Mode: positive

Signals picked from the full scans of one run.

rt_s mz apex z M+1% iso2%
356 527.148 4.1e1 - - -
356 689.206 6.3e1 - - -
356 1136.951 5.1e1 - - -
356 112.013 2.1e1 - - -
357 358.136 4.7e1 - - -
357 154.994 2.0e1 - - -
359 687.184 7.8e1 - - -
362 112.957 1.9e1 - - -
363 186.957 3.9e1 - - -
363 169.972 1.5e1 - - -
364 469.101 7.3e1 - - -
364 631.158 6.2e1 - - -
364 775.201 8.7e1 - - -
364 353.078 4.7e1 - - -
364 130.010 1.6e1 - - -
365 111.017 6.1e1 - - -
366 527.141 4.5e1 - - -
366 331.080 3.9e1 - - -
366 112.012 3.2e1 - - -
367 761.191 5.9e1 - - -
367 128.951 5.4e1 - - -
367 102.014 1.5e1 - - -
367 154.991 1.8e1 - - -
368 186.955 3.5e1 - - -
369 629.118 7.1e1 - - -
369 817.227 2.8e1 - - -
369 139.989 1.6e1 - - -
370 715.168 2.2e1 - - -
370 111.981 2.4e1 - - -
372 796.244 2.2e1 - - -
373 115.962 1.5e1 - - -
373 477.137 3.2e1 - - -
374 130.966 5.6e1 - - -
374 110.013 2.1e1 - - -
374 177.049 1.6e1 - - -
375 158.003 3.4e1 - - -
378 186.957 4.8e1 - - -
378 331.079 4.0e1 - - -
379 287.053 6.2e1 - - -
379 209.152 2.8e1 - - -
380 161.134 8.1e1 - - -
380 301.251 7.2e1 - - -
380 197.152 5.6e1 - - -
380 415.167 3.0e1 - - -
380 130.004 1.5e1 - - -
380 482.312 3.1e1 - - -
381 895.244 1.7e1 - - -
382 670.173 3.8e1 - - -
382 515.109 2.2e1 - - -
382 110.018 2.0e1 - - -
384 186.956 3.6e1 - - -
385 810.257 8.6e1 - - -
385 817.180 8.1e1 - - -
385 1574.476 7.9e1 - - -
385 281.221 5.0e1 - - -
385 141.958 4.6e1 - - -
385 858.261 2.6e1 - - -
385 744.194 2.1e1 - - -
385 547.275 8.7e1 1 37 -
385 806.686 5.7e1 - - -
385 177.053 5.0e1 - - -
385 417.074 3.5e1 - - -
386 1579.431 6.3e1 - - -
386 555.141 2.2e1 - - -
387 112.014 2.9e1 - - -
387 158.003 2.6e1 - - -
388 130.963 4.3e1 - - -
389 113.961 5.1e1 - - -
389 731.187 1.7e1 - - -
389 111.017 6.8e1 - - -
390 157.998 3.2e1 - - -
390 405.110 3.0e1 - - -
390 895.231 1.9e1 - - -
391 130.007 2.2e1 - - -
393 111.980 2.0e1 - - -
394 130.966 5.5e1 - - -
396 115.964 1.7e1 - - -
397 513.298 3.7e1 - - -
398 102.015 1.5e1 - - -
398 549.293 7.5e1 - - -
398 110.019 1.8e1 - - -
398 169.975 1.6e1 - - -
399 158.002 2.9e1 - - -
400 111.019 5.6e1 - - -
400 100.507 1.7e1 - - -
401 111.984 2.3e1 - - -
401 1461.392 2.1e1 - - -
402 141.961 4.7e1 - - -
402 113.964 6.7e1 - - -
404 112.012 2.3e1 - - -
405 102.016 1.7e1 - - -
405 557.155 5.1e1 - - -
405 820.220 1.5e1 - - -
406 115.966 1.5e1 - - -
408 112.016 2.8e1 - - -
410 111.982 1.5e1 - - -
411 186.956 4.5e1 - - -
414 130.009 1.6e1 - - -
414 111.983 1.6e1 - - -
415 182.983 1.6e1 - - -
